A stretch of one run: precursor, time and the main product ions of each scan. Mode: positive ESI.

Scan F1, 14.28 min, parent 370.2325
70.0685 (30)
86.0975 (15)
91.0512 (16)
98.0659 (29)
126.0509 (33)
137.0588 (15)
143.0805 (20)
184.0793 (23)
204.0471 (24)
211.1432 (100)
237.0223 (26)
237.0733 (19)
250.1097 (40)
254.0886 (27)
255.1272 (20)
300.0926 (36)
304.2276 (44)
306.1646 (22)

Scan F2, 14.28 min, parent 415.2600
72.0845 (5)
86.0995 (10)
144.0410 (5)
144.1003 (13)
145.1032 (10)
147.0408 (7)
171.0907 (4)
211.1382 (5)
222.1140 (12)
228.0625 (5)
265.1194 (10)
284.1015 (6)
309.1004 (14)
309.1218 (34)
347.0841 (6)
353.0887 (6)
397.1678 (9)
415.2607 (100)

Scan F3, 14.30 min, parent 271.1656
55.0590 (7)
56.0536 (6)
84.0822 (50)
86.0982 (16)
98.0972 (12)
130.0867 (100)
140.1448 (6)
157.0830 (5)
169.1686 (38)
197.1640 (18)
225.1584 (12)
243.1692 (5)
253.1554 (7)

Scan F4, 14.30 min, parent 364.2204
86.0978 (89)
105.0764 (39)
120.0755 (32)
120.0833 (42)
125.0996 (75)
151.0318 (35)
169.0680 (100)
177.0497 (26)
235.0806 (44)
239.0799 (30)
248.0793 (30)
267.1623 (31)
275.1985 (80)
290.1527 (82)
304.0809 (67)
311.1451 (34)
323.0858 (52)
346.2209 (36)

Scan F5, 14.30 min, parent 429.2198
86.0989 (33)
120.0840 (20)
130.0665 (20)
146.1046 (22)
152.0708 (33)
209.0609 (26)
236.1457 (96)
236.1687 (62)
241.1049 (35)
245.1715 (28)
247.0944 (21)
252.0920 (28)
253.1620 (29)
282.1744 (38)
339.1099 (41)
383.1461 (26)
383.1958 (70)
411.2941 (100)

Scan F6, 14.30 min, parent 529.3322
70.0673 (25)
86.0961 (57)
143.1152 (35)
159.0878 (25)
171.1147 (19)
189.1236 (30)
200.0951 (14)
228.1392 (22)
247.1399 (15)
267.1323 (16)
270.1149 (24)
284.2002 (17)
313.2147 (35)
326.1229 (18)
345.1293 (64)
382.1826 (29)
398.2465 (49)
511.1931 (100)

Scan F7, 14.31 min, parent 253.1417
70.0698 (19)
71.9510 (10)
91.0567 (27)
94.0333 (11)
95.0514 (11)
98.0969 (11)
114.9441 (8)
127.0742 (17)
148.9083 (30)
169.1718 (20)
179.1101 (38)
205.0782 (100)
206.0839 (100)
206.1046 (11)
207.0721 (22)
207.0975 (5)
235.0870 (78)

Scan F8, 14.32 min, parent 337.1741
69.0730 (20)
81.0396 (7)
95.0852 (8)
103.0559 (12)
111.0825 (17)
120.0849 (27)
124.0452 (36)
138.1009 (10)
144.1047 (100)
156.0823 (15)
161.0582 (15)
169.0525 (21)
170.0421 (16)
207.0651 (18)
302.1105 (28)
319.1520 (36)
319.2176 (51)
337.1732 (93)

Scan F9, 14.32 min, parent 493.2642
86.0961 (8)
130.0827 (4)
165.1050 (4)
215.1066 (5)
234.1091 (5)
252.1089 (4)
265.0938 (4)
284.1824 (11)
285.1479 (5)
304.1647 (3)
319.1911 (14)
328.1804 (3)
365.2063 (9)
448.2593 (8)
449.2070 (15)
475.1711 (23)
475.2496 (3)
493.2649 (100)

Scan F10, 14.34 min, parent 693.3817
70.0683 (4)
136.0764 (4)
187.1436 (8)
201.1212 (3)
219.1295 (4)
233.1295 (13)
261.1221 (8)
344.1554 (9)
344.1813 (7)
362.1748 (16)
431.1845 (3)
447.2671 (4)
475.2570 (17)
544.2806 (3)
675.1680 (3)
675.2505 (6)
675.3747 (3)
693.3810 (100)

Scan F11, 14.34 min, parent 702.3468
70.0666 (12)
217.1353 (21)
229.1534 (13)
234.1154 (9)
245.1273 (18)
281.1370 (10)
307.0894 (15)
350.1607 (65)
393.1890 (17)
441.2546 (18)
452.1490 (25)
478.2151 (64)
478.2279 (76)
538.2704 (20)
684.2948 (23)
684.3336 (30)
685.2974 (15)
702.3395 (100)

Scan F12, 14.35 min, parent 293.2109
53.0373 (8)
70.0681 (6)
72.0822 (32)
77.0424 (10)
81.0354 (8)
91.0558 (29)
103.0554 (5)
120.0813 (100)
123.0810 (8)
135.0808 (9)
145.0768 (7)
187.1179 (8)
194.0919 (5)
194.1121 (48)
194.1226 (37)
197.0781 (11)
247.0977 (12)
275.1918 (19)

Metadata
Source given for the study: vinegar
MS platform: Agilent 5977B,  TripleTOF5600
Material: commercial vinegar
Title: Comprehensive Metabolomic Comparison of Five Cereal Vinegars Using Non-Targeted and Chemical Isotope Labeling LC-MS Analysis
